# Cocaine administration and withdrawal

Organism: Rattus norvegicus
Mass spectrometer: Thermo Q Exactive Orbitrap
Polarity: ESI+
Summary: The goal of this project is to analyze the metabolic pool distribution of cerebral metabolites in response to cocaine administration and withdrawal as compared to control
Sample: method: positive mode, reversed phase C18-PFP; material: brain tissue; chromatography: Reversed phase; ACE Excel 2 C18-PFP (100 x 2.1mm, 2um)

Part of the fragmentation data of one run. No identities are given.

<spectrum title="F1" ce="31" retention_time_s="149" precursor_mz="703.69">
<productMz>317.27 543.12 552.09 557.32 609.43 610.04 628.84 629.54 638.10 647.12 681.57 685.65 694.42 695.03</productMz>
<RelativeIntensity>0.16 0.22 1.00 0.15 0.22 0.21 0.20 0.19 0.55 0.50 0.26 0.51 0.60 0.45</RelativeIntensity>
</spectrum>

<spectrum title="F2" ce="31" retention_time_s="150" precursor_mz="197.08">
<productMz>124.10 151.12 163.98 169.18 178.23 179.06</productMz>
<RelativeIntensity>0.04 0.08 0.07 0.14 0.11 1.00</RelativeIntensity>
</spectrum>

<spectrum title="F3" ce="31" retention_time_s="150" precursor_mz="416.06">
<productMz>343.07 399.02</productMz>
<RelativeIntensity>0.05 1.00</RelativeIntensity>
</spectrum>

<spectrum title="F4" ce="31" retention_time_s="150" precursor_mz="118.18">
<productMz>72.11</productMz>
<RelativeIntensity>1.00</RelativeIntensity>
</spectrum>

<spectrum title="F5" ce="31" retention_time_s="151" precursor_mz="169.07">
<productMz>150.41 151.12</productMz>
<RelativeIntensity>0.06 1.00</RelativeIntensity>
</spectrum>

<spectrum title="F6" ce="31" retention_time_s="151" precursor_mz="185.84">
<productMz>110.11 111.19 139.17 157.06 167.05 168.08 169.06 170.08</productMz>
<RelativeIntensity>1.00 0.11 0.07 0.05 0.42 0.12 0.09 0.09</RelativeIntensity>
</spectrum>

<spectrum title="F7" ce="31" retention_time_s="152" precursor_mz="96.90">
<productMz>55.07 69.04 79.16 97.29</productMz>
<RelativeIntensity>0.85 1.00 0.78 0.29</RelativeIntensity>
</spectrum>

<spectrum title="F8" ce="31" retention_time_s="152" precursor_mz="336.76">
<productMz>278.19 290.23 291.24 292.24 293.10 293.99 295.18 304.20 308.11 309.08 310.11 318.23 319.14 320.17</productMz>
<RelativeIntensity>0.17 0.04 0.06 0.05 0.09 0.04 1.00 0.04 0.06 0.18 0.11 0.07 0.14 0.08</RelativeIntensity>
</spectrum>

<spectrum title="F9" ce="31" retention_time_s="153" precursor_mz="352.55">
<productMz>123.11 162.04 202.07 214.04 215.06 216.05 232.07 293.17 294.17 311.14 324.23 325.23 334.46 335.22</productMz>
<RelativeIntensity>0.05 0.16 0.10 0.21 0.11 0.13 0.06 0.06 0.46 1.00 0.05 0.06 0.07 0.15</RelativeIntensity>
</spectrum>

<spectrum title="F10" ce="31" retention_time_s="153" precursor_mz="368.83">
<productMz>185.13 281.20 324.26 326.19 337.01 338.04 339.16 340.17 341.21 350.00 351.17 352.22 360.56 361.36</productMz>
<RelativeIntensity>1.00 0.21 0.14 0.12 0.09 0.27 0.16 0.12 0.22 0.16 0.13 0.16 0.14 0.15</RelativeIntensity>
</spectrum>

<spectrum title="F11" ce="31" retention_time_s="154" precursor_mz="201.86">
<productMz>111.06 127.19 129.02 142.28 143.15 154.02 155.08 156.10 159.17 160.18 174.20 183.05 184.07 185.15</productMz>
<RelativeIntensity>0.09 0.06 0.18 0.19 0.11 0.07 0.08 0.24 1.00 0.20 0.09 0.27 0.45 0.44</RelativeIntensity>
</spectrum>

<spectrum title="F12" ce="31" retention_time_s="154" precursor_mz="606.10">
<productMz>421.22 422.04</productMz>
<RelativeIntensity>0.26 1.00</RelativeIntensity>
</spectrum>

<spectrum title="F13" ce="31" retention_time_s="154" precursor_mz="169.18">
<productMz>150.22 151.14</productMz>
<RelativeIntensity>0.16 1.00</RelativeIntensity>
</spectrum>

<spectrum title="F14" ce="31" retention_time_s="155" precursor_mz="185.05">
<productMz>109.32 110.10 167.08</productMz>
<RelativeIntensity>0.10 1.00 0.32</RelativeIntensity>
</spectrum>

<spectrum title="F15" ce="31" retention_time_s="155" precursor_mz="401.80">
<productMz>268.07 330.19 339.96 355.13 356.48 357.19 358.16 359.16 360.26 373.28 384.17 385.22 386.34 387.01</productMz>
<RelativeIntensity>0.19 0.17 0.21 0.28 0.19 0.58 0.54 0.28 0.62 0.24 0.40 1.00 0.45 0.23</RelativeIntensity>
</spectrum>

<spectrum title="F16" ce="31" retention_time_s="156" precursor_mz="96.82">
<productMz>55.04 67.27 68.26 69.20 79.14</productMz>
<RelativeIntensity>0.22 0.06 0.09 1.00 0.91</RelativeIntensity>
</spectrum>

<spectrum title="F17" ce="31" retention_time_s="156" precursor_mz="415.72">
<productMz>326.87 328.99 338.12 339.11 355.05 356.06 385.01 395.92 397.13 398.13 399.06 403.40 406.02</productMz>
<RelativeIntensity>0.06 0.08 0.08 0.06 0.17 1.00 0.05 0.04 0.34 0.40 0.25 0.05 0.04</RelativeIntensity>
</spectrum>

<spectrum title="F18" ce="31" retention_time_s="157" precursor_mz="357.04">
<productMz>234.26 260.24 269.84 292.23 300.95 325.15 325.91 333.83 338.91 340.10 347.81 350.59</productMz>
<RelativeIntensity>0.04 0.07 0.10 0.08 0.05 0.16 0.07 0.05 0.08 1.00 0.24 0.09</RelativeIntensity>
</spectrum>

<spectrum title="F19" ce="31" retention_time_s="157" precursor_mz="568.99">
<productMz>223.10 224.15 447.20 510.79 511.54 512.24 516.76 535.80 546.30 556.99</productMz>
<RelativeIntensity>1.00 0.13 0.09 0.10 0.09 0.04 0.12 0.06 0.08 0.14</RelativeIntensity>
</spectrum>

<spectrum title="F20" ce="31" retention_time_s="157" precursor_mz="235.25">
<productMz>86.10 87.10</productMz>
<RelativeIntensity>1.00 0.04</RelativeIntensity>
</spectrum>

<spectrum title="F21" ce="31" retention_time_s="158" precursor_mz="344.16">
<productMz>327.22</productMz>
<RelativeIntensity>1.00</RelativeIntensity>
</spectrum>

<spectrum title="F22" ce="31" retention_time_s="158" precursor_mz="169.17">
<productMz>150.10 151.09</productMz>
<RelativeIntensity>0.23 1.00</RelativeIntensity>
</spectrum>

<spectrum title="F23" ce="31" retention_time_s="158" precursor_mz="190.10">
<productMz>144.06 171.98 173.05 190.06</productMz>
<RelativeIntensity>0.07 1.00 0.10 0.24</RelativeIntensity>
</spectrum>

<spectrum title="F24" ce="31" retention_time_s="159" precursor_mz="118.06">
<productMz>72.11</productMz>
<RelativeIntensity>1.00</RelativeIntensity>
</spectrum>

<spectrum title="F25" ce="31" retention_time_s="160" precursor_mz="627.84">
<productMz>201.17 229.08 430.13 556.50 558.17 559.20 566.85 569.33 578.81 582.43 599.23 614.25 618.59 619.19</productMz>
<RelativeIntensity>0.47 0.40 0.37 0.84 0.34 0.20 0.23 0.28 0.60 0.80 0.25 0.76 1.00 0.65</RelativeIntensity>
</spectrum>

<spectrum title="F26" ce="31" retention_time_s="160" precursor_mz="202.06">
<productMz>154.08 155.12 156.05 157.12 184.08 184.97</productMz>
<RelativeIntensity>0.05 0.29 1.00 0.05 0.04 0.10</RelativeIntensity>
</spectrum>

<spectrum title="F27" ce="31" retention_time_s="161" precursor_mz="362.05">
<productMz>344.12</productMz>
<RelativeIntensity>1.00</RelativeIntensity>
</spectrum>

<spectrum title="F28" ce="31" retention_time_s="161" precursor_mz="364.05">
<productMz>345.14 346.09</productMz>
<RelativeIntensity>0.50 1.00</RelativeIntensity>
</spectrum>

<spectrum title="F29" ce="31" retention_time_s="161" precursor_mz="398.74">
<productMz>180.13 200.11 243.87 246.04 263.41 289.96 341.42 352.19 352.95 365.94 370.42 380.08 381.29 382.26</productMz>
<RelativeIntensity>0.33 0.87 0.48 0.51 0.36 0.34 0.26 0.78 0.82 0.47 0.29 1.00 0.53 0.27</RelativeIntensity>
</spectrum>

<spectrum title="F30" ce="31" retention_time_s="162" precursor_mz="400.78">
<productMz>154.10 156.08 200.07 201.08 202.12</productMz>
<RelativeIntensity>0.10 0.07 1.00 0.32 0.66</RelativeIntensity>
</spectrum>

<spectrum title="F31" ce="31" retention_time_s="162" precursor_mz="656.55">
<productMz>245.06 563.21 595.50 623.37 643.13 644.84 647.56</productMz>
<RelativeIntensity>0.06 0.05 0.28 0.08 0.12 1.00 0.09</RelativeIntensity>
</spectrum>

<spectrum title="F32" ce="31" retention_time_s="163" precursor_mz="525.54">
<productMz>217.17 245.05 319.11 416.15 427.30 476.69 483.87 484.59 500.07 510.86 511.56 514.73 515.69 518.17</productMz>
<RelativeIntensity>0.16 0.32 0.08 0.10 0.08 0.16 1.00 0.19 0.07 0.09 0.78 0.36 0.23 0.08</RelativeIntensity>
</spectrum>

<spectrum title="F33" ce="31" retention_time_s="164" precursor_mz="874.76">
<productMz>664.14 788.09 793.38 794.08 817.54 823.14 824.06 830.46 831.34 836.26 836.90 853.22 862.89 863.65</productMz>
<RelativeIntensity>0.53 0.22 0.47 0.17 0.17 1.00 0.21 0.20 0.21 0.35 0.26 0.30 0.41 0.21</RelativeIntensity>
</spectrum>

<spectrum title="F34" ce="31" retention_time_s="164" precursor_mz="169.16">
<productMz>150.11 151.07 152.07</productMz>
<RelativeIntensity>0.31 1.00 0.06</RelativeIntensity>
</spectrum>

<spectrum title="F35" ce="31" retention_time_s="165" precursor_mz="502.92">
<productMz>177.10 205.01 333.19 447.45 448.84 449.52 451.77 483.91 493.88</productMz>
<RelativeIntensity>0.30 0.24 0.12 1.00 0.05 0.04 0.86 0.06 0.09</RelativeIntensity>
</spectrum>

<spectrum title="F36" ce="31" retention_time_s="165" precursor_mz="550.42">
<productMz>215.24 243.06 317.23 446.12 463.57 510.44 523.35 528.19 532.24 537.56 538.38</productMz>
<RelativeIntensity>0.11 0.25 0.08 0.04 0.21 0.05 0.05 0.09 0.20 0.11 1.00</RelativeIntensity>
</spectrum>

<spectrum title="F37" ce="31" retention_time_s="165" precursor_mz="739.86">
<productMz>235.22 263.11 569.33 578.33 644.78 664.18 669.91 674.16 675.00 681.25 681.94 687.41 692.24 699.15</productMz>
<RelativeIntensity>0.21 0.17 0.13 0.10 1.00 0.16 0.33 0.91 0.24 0.14 0.32 0.16 0.07 0.10</RelativeIntensity>
</spectrum>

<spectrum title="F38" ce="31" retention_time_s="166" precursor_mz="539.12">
<productMz>377.13</productMz>
<RelativeIntensity>1.00</RelativeIntensity>
</spectrum>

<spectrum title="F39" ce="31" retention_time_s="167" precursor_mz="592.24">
<productMz>235.16 263.02 264.08 434.51 448.58 449.21 483.87 503.77 511.55 512.84 515.91 539.44 567.41 569.12</productMz>
<RelativeIntensity>0.35 0.33 0.06 0.07 0.12 0.11 1.00 0.08 0.41 0.10 0.11 0.06 0.09 0.08</RelativeIntensity>
</spectrum>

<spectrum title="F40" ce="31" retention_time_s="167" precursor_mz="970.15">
<productMz>921.14 922.36 925.65 926.47 929.71 933.53 936.91 940.25 943.56 944.40 947.19 954.02 954.95 959.25</productMz>
<RelativeIntensity>0.19 0.19 0.26 0.47 0.95 0.22 0.32 0.66 0.93 1.00 0.37 0.23 0.22 0.40</RelativeIntensity>
</spectrum>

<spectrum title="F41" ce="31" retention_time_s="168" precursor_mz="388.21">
<productMz>371.18</productMz>
<RelativeIntensity>1.00</RelativeIntensity>
</spectrum>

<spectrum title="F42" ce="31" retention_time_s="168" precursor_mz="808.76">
<productMz>708.53 775.01 776.41 780.69 783.98 785.41 786.73 788.79 789.48 790.23 792.31 795.29 797.02 798.30</productMz>
<RelativeIntensity>0.13 0.31 0.24 0.18 0.68 0.14 1.00 0.15 0.23 0.16 0.12 0.22 0.22 0.31</RelativeIntensity>
</spectrum>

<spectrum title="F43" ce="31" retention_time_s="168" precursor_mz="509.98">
<productMz>177.08 205.04 333.07 449.37 450.23 454.43 455.48 458.77 495.83 501.02</productMz>
<RelativeIntensity>0.24 0.25 0.20 0.06 0.04 1.00 0.05 0.82 0.05 0.12</RelativeIntensity>
</spectrum>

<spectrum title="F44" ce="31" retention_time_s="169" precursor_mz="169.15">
<productMz>150.20 151.09</productMz>
<RelativeIntensity>0.42 1.00</RelativeIntensity>
</spectrum>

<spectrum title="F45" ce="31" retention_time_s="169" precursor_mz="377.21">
<productMz>243.12 244.13 359.19</productMz>
<RelativeIntensity>1.00 0.12 0.14</RelativeIntensity>
</spectrum>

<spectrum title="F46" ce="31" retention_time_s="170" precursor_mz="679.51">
<productMz>333.10 550.04 568.65 599.37 600.13 605.04 605.73 611.34 633.36 634.08 660.45 666.21 667.55 668.21</productMz>
<RelativeIntensity>0.08 0.09 0.27 0.18 0.07 0.16 1.00 0.17 0.06 0.06 0.06 0.06 0.15 0.08</RelativeIntensity>
</spectrum>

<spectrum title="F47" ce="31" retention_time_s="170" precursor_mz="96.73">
<productMz>55.11 67.26 69.16 79.08 97.10</productMz>
<RelativeIntensity>0.52 0.06 0.77 1.00 0.08</RelativeIntensity>
</spectrum>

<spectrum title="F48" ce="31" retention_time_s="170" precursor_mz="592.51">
<productMz>217.12 245.04 416.16 484.02 526.89 531.48 553.35 555.00 559.41 563.10 576.84 577.58 579.22 583.48</productMz>
<RelativeIntensity>0.07 0.19 0.07 0.07 0.08 0.30 0.07 0.04 1.00 0.09 0.07 0.05 0.32 0.44</RelativeIntensity>
</spectrum>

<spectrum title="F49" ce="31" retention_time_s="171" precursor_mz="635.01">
<productMz>484.01 529.17 552.88 559.05 559.66 569.21 588.15 592.47 596.13 596.94 600.46 601.69 610.19 625.91</productMz>
<RelativeIntensity>0.52 0.19 0.28 0.88 1.00 0.23 0.35 0.55 0.97 0.24 0.20 0.46 0.29 0.24</RelativeIntensity>
</spectrum>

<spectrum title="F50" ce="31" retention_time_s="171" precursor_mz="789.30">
<productMz>527.05 535.65 563.16 674.16 691.12 702.28 708.11 725.67 743.64 745.36 750.99 769.65 777.67 778.62</productMz>
<RelativeIntensity>0.16 0.23 0.18 0.22 0.20 0.30 0.66 0.18 0.26 0.32 0.18 0.17 1.00 0.22</RelativeIntensity>
</spectrum>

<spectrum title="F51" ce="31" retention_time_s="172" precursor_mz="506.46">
<productMz>177.07 205.03 206.09 333.14 449.30 450.92 455.32 488.53 494.76 497.41 498.06</productMz>
<RelativeIntensity>0.23 0.23 0.04 0.13 0.06 1.00 0.77 0.08 0.04 0.06 0.05</RelativeIntensity>
</spectrum>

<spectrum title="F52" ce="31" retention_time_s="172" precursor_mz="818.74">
<productMz>478.27 559.20 577.25 644.73 681.34 687.33 687.99 736.53 755.35 763.39 764.24 768.42 793.27 794.16</productMz>
<RelativeIntensity>0.09 0.15 0.13 0.49 0.13 0.08 0.08 0.11 0.34 0.10 0.13 1.00 0.38 0.15</RelativeIntensity>
</spectrum>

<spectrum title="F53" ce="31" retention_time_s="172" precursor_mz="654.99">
<productMz>478.19 483.95 511.57 559.12 566.92 577.23 595.36 605.83 611.74 614.95 631.17 644.80</productMz>
<RelativeIntensity>0.05 0.14 0.04 0.05 0.04 0.06 0.06 0.05 0.05 0.11 0.04 1.00</RelativeIntensity>
</spectrum>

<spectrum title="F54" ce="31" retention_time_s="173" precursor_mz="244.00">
<productMz>197.98 199.07 226.87</productMz>
<RelativeIntensity>1.00 0.06 0.12</RelativeIntensity>
</spectrum>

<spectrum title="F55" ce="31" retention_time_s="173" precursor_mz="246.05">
<productMz>199.23 200.00 201.00 228.93</productMz>
<RelativeIntensity>0.13 1.00 0.07 0.10</RelativeIntensity>
</spectrum>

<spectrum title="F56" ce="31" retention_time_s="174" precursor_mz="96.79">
<productMz>55.09 69.15 79.15</productMz>
<RelativeIntensity>0.21 0.59 1.00</RelativeIntensity>
</spectrum>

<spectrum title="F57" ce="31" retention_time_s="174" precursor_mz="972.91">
<productMz>919.43 925.55 928.82 932.44 933.30 939.85 942.91 943.72 944.48 946.58 947.32 949.77 960.49 961.97</productMz>
<RelativeIntensity>0.30 0.26 0.58 0.60 0.30 0.32 0.51 0.36 0.30 1.00 0.49 0.42 0.42 0.26</RelativeIntensity>
</spectrum>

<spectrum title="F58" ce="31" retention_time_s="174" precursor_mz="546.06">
<productMz>442.26 446.81 476.53 478.27 483.89 498.91 502.46 511.45 515.74 516.39 521.94 525.49 532.46 536.11</productMz>
<RelativeIntensity>0.13 0.11 0.25 0.13 1.00 0.15 0.15 0.61 0.66 0.13 0.38 0.27 0.41 0.62</RelativeIntensity>
</spectrum>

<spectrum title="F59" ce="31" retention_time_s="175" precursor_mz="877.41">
<productMz>518.02 665.71 693.30 699.08 726.10 726.71 791.57 792.33 824.70 825.46 830.74 832.75 840.65 863.76</productMz>
<RelativeIntensity>0.53 0.41 0.62 0.32 0.43 1.00 0.57 0.27 0.35 0.18 0.45 0.50 0.27 0.20</RelativeIntensity>
</spectrum>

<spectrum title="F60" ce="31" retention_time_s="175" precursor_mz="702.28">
<productMz>518.08 599.99 641.89 649.50 664.23 665.26 666.11 678.89 682.32 683.65 684.41 687.30 693.17</productMz>
<RelativeIntensity>0.12 0.08 0.06 0.07 0.11 1.00 0.44 0.06 0.18 0.05 0.11 0.09 0.10</RelativeIntensity>
</spectrum>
